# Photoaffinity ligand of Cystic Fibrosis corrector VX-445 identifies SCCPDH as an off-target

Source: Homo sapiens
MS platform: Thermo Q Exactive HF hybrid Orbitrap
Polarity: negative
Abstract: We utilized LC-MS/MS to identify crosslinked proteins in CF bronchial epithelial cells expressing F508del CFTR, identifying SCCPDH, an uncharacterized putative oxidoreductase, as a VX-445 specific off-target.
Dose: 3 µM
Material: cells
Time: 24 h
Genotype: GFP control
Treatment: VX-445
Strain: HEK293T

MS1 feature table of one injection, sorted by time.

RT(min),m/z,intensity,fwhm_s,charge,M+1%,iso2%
1.48,403.122,2.7e4,3,-,-,-
1.48,541.334,2.7e4,3,-,-,-
1.49,137.024,1.8e5,11,-,-,-
1.49,349.013,5.7e4,8,-,-,-
1.49,413.025,5.2e4,5,-,-,-
1.49,199.007,5.0e4,3,-,-,-
1.49,599.321,4.5e4,4,1,34,-
1.49,395.035,2.6e4,5,-,-,-
1.49,386.212,2.5e4,3,-,-,-
1.49,379.004,2.5e4,5,-,-,-
1.49,522.284,2.4e4,3,-,-,-
1.49,159.066,2.1e5,5,1,9,-
1.49,384.994,5.9e4,4,-,-,-
1.49,115.039,5.0e4,6,-,-,-
1.49,345.002,2.5e4,3,-,-,-
1.49,172.097,2.3e4,6,-,-,-
1.50,126.904,6.3e4,8,-,-,-
1.50,307.112,6.1e4,4,-,-,-
1.50,334.998,4.8e4,6,-,-,-
1.50,329.191,3.7e4,3,-,-,-
1.50,377.008,2.7e4,4,-,-,-
1.50,363.029,2.5e4,7,-,-,-
1.50,397.014,2.4e4,5,-,-,-
1.50,597.305,2.8e4,3,-,-,-
1.50,127.000,2.5e4,10,-,-,-
1.52,173.926,2.8e4,9,-,-,-
1.53,201.076,6.0e4,12,-,-,-
1.55,160.841,5.8e4,6,-,-,-
1.55,136.862,3.1e4,6,-,-,-
1.56,165.019,1.1e5,11,-,-,-
1.56,145.086,3.5e4,15,-,-,-
1.57,162.838,5.9e4,5,-,-,-
1.57,121.029,3.7e4,14,-,-,-
1.57,143.071,8.5e4,7,-,-,-
1.58,99.926,2.7e4,12,-,-,-
1.59,145.050,1.9e5,6,1,9,-
1.59,101.060,2.9e4,5,-,-,-
1.60,106.041,1.2e5,1,-,-,-
1.60,157.050,3.3e4,6,-,-,-
1.63,106.040,1.7e5,1,-,-,-
1.66,117.055,2.3e5,4,1,6,-
1.66,241.989,3.0e4,4,-,-,-
1.66,101.024,1.7e5,4,-,-,-
1.66,367.019,2.5e4,23,-,-,-
1.67,348.993,2.3e4,28,-,-,-
1.68,131.071,2.0e5,8,-,-,-
1.68,831.597,4.1e4,11,-,-,-
1.68,465.018,4.0e4,59,-,-,-
1.68,469.029,3.3e4,25,-,-,-
1.68,501.036,2.9e4,22,-,-,-
1.68,479.033,2.3e4,17,-,-,-
1.69,106.040,1.2e5,1,-,-,-
1.69,355.020,5.8e4,30,-,-,-
1.69,164.035,5.2e4,5,-,-,-
1.70,319.002,4.8e4,29,-,-,-
1.70,519.026,2.7e4,26,-,-,-
1.70,223.020,2.4e4,17,-,-,-
1.70,762.567,2.3e4,10,1,45,-
1.70,206.988,2.2e4,42,-,-,-
1.70,245.103,1.6e5,6,1,15,-
1.70,804.578,1.6e5,11,-,-,-
1.70,742.541,7.9e4,6,1,44,-
1.70,830.594,7.5e4,11,-,-,-
1.70,716.525,7.0e4,7,1,45,-
1.70,165.055,7.0e4,6,-,-,-
1.70,305.023,3.8e4,27,-,-,-
1.70,186.998,3.5e4,51,-,-,-
1.70,790.598,3.2e4,14,-,-,-
1.70,423.007,3.9e4,61,-,-,-
1.70,700.530,3.2e4,9,-,-,-
1.71,185.962,3.1e4,3,-,-,-
1.71,806.584,2.4e4,10,-,-,-
1.71,383.015,3.6e4,32,-,-,-
1.73,73.029,1.0e5,4,-,-,-
1.73,805.581,7.7e4,12,-,-,-
1.73,273.017,5.6e4,20,-,-,-
1.73,337.029,3.6e4,24,-,-,-
1.73,172.097,2.6e4,4,-,-,-
1.73,744.557,3.4e4,7,-,-,-
1.73,215.092,3.5e4,6,-,-,-
1.73,71.014,2.6e4,6,-,-,-
1.73,449.023,2.2e4,21,-,-,-
1.74,187.061,1.1e5,7,-,-,-
1.74,243.078,5.3e4,8,-,-,-
1.75,125.060,2.9e4,4,-,-,-
1.75,95.025,2.6e4,11,-,-,-
1.75,251.131,2.3e4,4,-,-,-
1.75,391.289,2.3e4,4,-,-,-
1.75,87.045,5.4e4,5,-,-,-
1.75,144.923,3.3e4,24,-,-,-
1.75,235.000,2.3e4,19,-,-,-
1.76,83.025,1.7e5,2,-,-,-
1.76,146.057,8.0e4,5,-,-,-
1.76,219.087,3.1e4,4,-,-,-
1.76,323.107,2.7e4,4,-,-,-
1.76,145.051,5.4e4,5,-,-,-
1.76,199.007,5.3e4,3,-,-,-
1.76,483.008,3.3e4,39,-,-,-
1.76,136.862,3.2e4,4,-,-,-
1.76,419.032,3.0e4,45,-,-,-
1.76,353.004,3.0e4,57,-,-,-
1.76,365.024,2.5e4,24,-,-,-
1.77,129.019,8.1e4,6,-,-,-
1.77,248.095,4.4e4,4,-,-,-
1.77,368.999,4.3e4,21,-,-,-
1.77,447.027,3.7e4,22,-,-,-
1.77,308.089,3.1e4,5,-,-,-
1.77,243.087,2.8e4,6,-,-,-
1.77,132.037,2.5e4,6,-,-,-
1.77,202.087,6.3e4,5,-,-,-
1.77,170.987,5.8e4,48,-,-,-
1.77,152.996,4.1e4,42,-,-,-
1.77,231.087,3.4e4,5,-,-,-
1.77,289.012,2.8e4,27,-,-,-
1.77,537.017,2.6e4,18,-,-,-
1.77,421.012,2.6e4,17,-,-,-
1.77,529.030,2.5e4,25,-,-,-
1.77,477.018,2.4e4,23,-,-,-
1.77,504.199,2.3e4,5,-,-,-
1.77,249.019,2.3e4,9,-,-,-
1.77,601.031,2.2e4,14,-,-,-
1.77,171.011,1.1e5,3,-,-,-
1.77,281.070,1.1e5,6,-,-,-
1.77,387.026,4.3e4,23,-,-,-
1.77,299.016,3.9e4,8,-,-,-
1.77,99.045,3.5e4,5,-,-,-
1.77,303.007,2.9e4,43,-,-,-
1.77,503.015,2.4e4,12,-,-,-
1.78,246.091,9.2e4,4,-,-,-
1.78,553.213,9.1e4,4,-,-,-
1.78,747.567,8.0e4,6,-,-,-
1.78,313.081,7.9e4,7,-,-,-
1.78,499.003,2.9e4,8,-,-,-
1.78,208.984,2.5e4,22,-,-,-
1.78,287.012,2.5e4,16,-,-,-
1.78,565.012,2.4e4,28,-,-,-
1.78,331.002,2.4e4,18,-,-,-
1.78,365.005,2.3e4,7,-,-,-
1.78,490.188,2.3e5,3,-,-,-
1.78,503.194,8.4e4,4,-,-,-
1.78,82.954,7.6e4,5,-,-,-
1.78,96.960,4.5e4,6,-,-,-
1.78,782.639,3.4e4,5,1,52,-
1.78,415.021,3.3e4,12,-,-,-
1.78,528.273,3.1e4,2,-,-,-
1.78,369.035,3.0e4,16,-,-,-
1.78,273.098,2.9e4,6,-,-,-
1.78,547.021,2.8e4,33,-,-,-
1.78,563.016,2.7e4,9,-,-,-
1.78,229.071,2.6e4,7,-,-,-
1.78,201.103,2.6e4,4,-,-,-
1.78,435.027,2.3e4,17,-,-,-
1.79,267.010,5.1e4,7,-,-,-
1.79,381.019,3.8e4,7,-,-,-
1.79,211.105,3.7e4,4,-,-,-
1.79,142.992,3.6e4,5,-,-,-
1.79,333.018,3.4e4,33,-,-,-
1.79,331.022,3.3e4,9,-,-,-
1.79,386.212,3.1e4,2,-,-,-
1.79,298.996,2.8e4,26,-,-,-
1.79,451.022,2.5e4,2,-,-,-
1.79,501.019,2.4e4,18,-,-,-
1.79,229.009,2.3e4,12,-,-,-
1.79,195.007,2.3e4,8,-,-,-
1.79,561.019,2.2e4,21,-,-,-
1.79,513.176,9.6e4,4,1,27,-
1.79,345.018,8.8e4,6,-,-,-
1.79,115.003,8.0e4,6,-,-,-
1.79,124.991,7.6e4,5,-,-,-
1.79,246.083,4.4e4,4,-,-,-
1.79,180.033,4.1e4,4,-,-,-
1.79,336.993,3.9e4,31,-,-,-
1.79,218.988,3.9e4,10,-,-,-
1.79,554.217,3.1e4,3,-,-,-
1.79,84.951,2.5e4,6,-,-,-
1.79,117.928,2.5e4,9,-,-,-
1.79,363.029,2.3e4,6,-,-,-
1.79,493.013,2.3e4,21,-,-,-
1.79,391.024,2.2e4,9,-,-,-
1.80,246.093,6.6e4,3,-,-,-
1.80,283.067,4.2e4,5,-,-,-
1.80,320.998,3.3e4,24,-,-,-
1.80,526.165,3.1e4,3,-,-,-
1.80,220.987,2.9e4,3,-,-,-
1.80,343.070,2.8e4,5,-,-,-
1.80,335.013,2.7e4,43,-,-,-
1.80,527.035,2.6e4,8,-,-,-
1.80,561.037,2.3e4,28,-,-,-
1.80,759.278,2.3e4,4,-,-,-
1.80,168.099,2.2e4,2,-,-,-
1.80,506.289,7.4e4,4,1,25,-
1.80,285.000,6.1e4,7,-,-,-
1.80,317.007,4.9e4,9,-,-,-
1.80,391.001,4.3e4,29,-,-,-
1.80,432.027,4.2e4,4,-,-,-
1.80,267.075,4.0e4,7,-,-,-
1.80,232.932,3.8e4,6,-,-,-
1.80,389.005,3.4e4,20,-,-,-
1.80,257.005,2.6e4,12,-,-,-
1.80,221.004,2.3e4,15,-,-,-
